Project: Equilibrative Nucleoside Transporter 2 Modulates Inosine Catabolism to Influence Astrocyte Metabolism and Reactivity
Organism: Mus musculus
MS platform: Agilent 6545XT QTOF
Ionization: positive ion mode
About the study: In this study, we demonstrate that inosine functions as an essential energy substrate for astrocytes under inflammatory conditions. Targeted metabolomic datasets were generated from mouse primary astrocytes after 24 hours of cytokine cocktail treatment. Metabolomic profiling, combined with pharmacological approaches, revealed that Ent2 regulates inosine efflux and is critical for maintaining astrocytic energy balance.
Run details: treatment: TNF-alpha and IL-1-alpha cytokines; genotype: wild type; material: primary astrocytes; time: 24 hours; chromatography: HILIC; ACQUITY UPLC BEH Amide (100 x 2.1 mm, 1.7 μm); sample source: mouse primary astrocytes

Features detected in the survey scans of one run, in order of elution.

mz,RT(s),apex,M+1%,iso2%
107.086,517,3.1e2,-,-
109.065,517,4.0e2,-,-
111.080,518,5.3e2,-,-
826.935,519,4.7e2,-,-
155.070,519,3.5e2,-,-
113.109,519,5.3e2,-,-
100.076,519,3.5e2,-,-
902.199,520,5.0e2,-,-
79.054,520,3.9e2,-,-
142.142,521,3.0e2,-,-
122.096,521,2.8e2,-,-
992.319,522,3.9e2,-,-
156.961,522,3.1e2,-,-
992.019,523,6.4e2,-,-
77.038,523,5.3e2,-,-
125.071,524,2.6e2,-,-
251.982,524,2.4e2,-,-
991.919,525,4.1e2,-,-
153.091,525,3.5e2,-,-
129.101,525,3.0e2,-,-
109.064,526,4.1e2,-,-
130.159,526,3.4e2,-,-
152.070,526,2.6e2,-,-
109.076,527,4.9e2,-,-
139.075,527,3.4e2,-,-
84.045,527,3.3e2,-,-
421.328,528,3.1e2,-,-
111.080,529,5.5e2,-,-
121.064,529,3.0e2,-,-
147.168,529,2.9e2,-,-
992.219,531,5.3e2,-,-
389.275,531,2.5e2,-,-
125.071,532,3.2e2,-,-
175.118,532,2.5e2,-,-
114.092,533,4.0e2,-,-
142.142,534,3.6e2,-,-
130.141,534,4.3e2,-,-
763.323,535,3.7e2,-,-
826.851,536,4.1e2,-,-
263.145,537,8.0e2,-,-
116.070,537,3.5e2,-,-
99.099,537,3.1e2,-,-
55.054,537,3.5e2,-,-
992.319,538,4.0e2,-,-
105.103,538,3.8e2,-,-
991.919,538,4.2e2,-,-
147.168,539,3.3e2,-,-
320.873,539,2.5e2,-,-
707.261,540,5.1e2,-,-
902.198,540,4.5e2,-,-
73.085,540,4.0e2,-,-
421.328,540,2.9e2,-,-
153.091,540,3.2e2,-,-
275.207,541,1.0e3,-,-
137.097,541,3.2e2,-,-
79.054,544,3.2e2,-,-
139.075,544,3.0e2,-,-
413.264,544,2.4e2,-,-
73.084,545,3.1e2,-,-
400.648,545,5.4e2,-,-
153.091,545,3.8e2,-,-
109.064,545,3.8e2,-,-
113.108,545,2.6e2,-,-
85.910,546,8.6e2,-,-
250.987,546,3.2e2,-,-
155.069,546,3.1e2,-,-
147.169,547,2.8e2,-,-
125.071,548,3.1e2,-,-
992.019,548,3.6e2,-,-
128.070,548,3.2e2,-,-
111.080,549,4.5e2,-,-
375.097,549,4.3e2,-,-
902.016,549,3.9e2,-,-
337.141,549,2.5e2,-,-
212.094,550,5.7e2,-,-
116.071,552,2.9e2,-,-
137.097,552,3.0e2,-,-
107.086,552,3.0e2,-,-
73.085,553,3.2e2,-,-
551.327,554,6.8e2,-,-
99.099,554,2.8e2,-,-
421.327,554,2.7e2,-,-
127.074,554,3.6e2,-,-
183.101,554,3.0e2,-,-
130.159,556,3.4e2,-,-
142.142,557,3.0e2,-,-
153.138,557,3.7e2,-,-
137.097,557,2.7e2,-,-
55.054,558,4.0e2,-,-
252.163,559,9.9e2,-,-
121.101,560,4.4e2,-,-
359.123,561,6.2e2,-,-
139.075,561,3.1e2,-,-
545.078,561,3.4e2,-,-
122.096,561,3.0e2,-,-
116.071,562,3.5e2,-,-
136.062,562,3.3e2,-,-
544.878,563,3.8e2,-,-
130.142,563,3.3e2,-,-
107.086,563,2.6e2,-,-
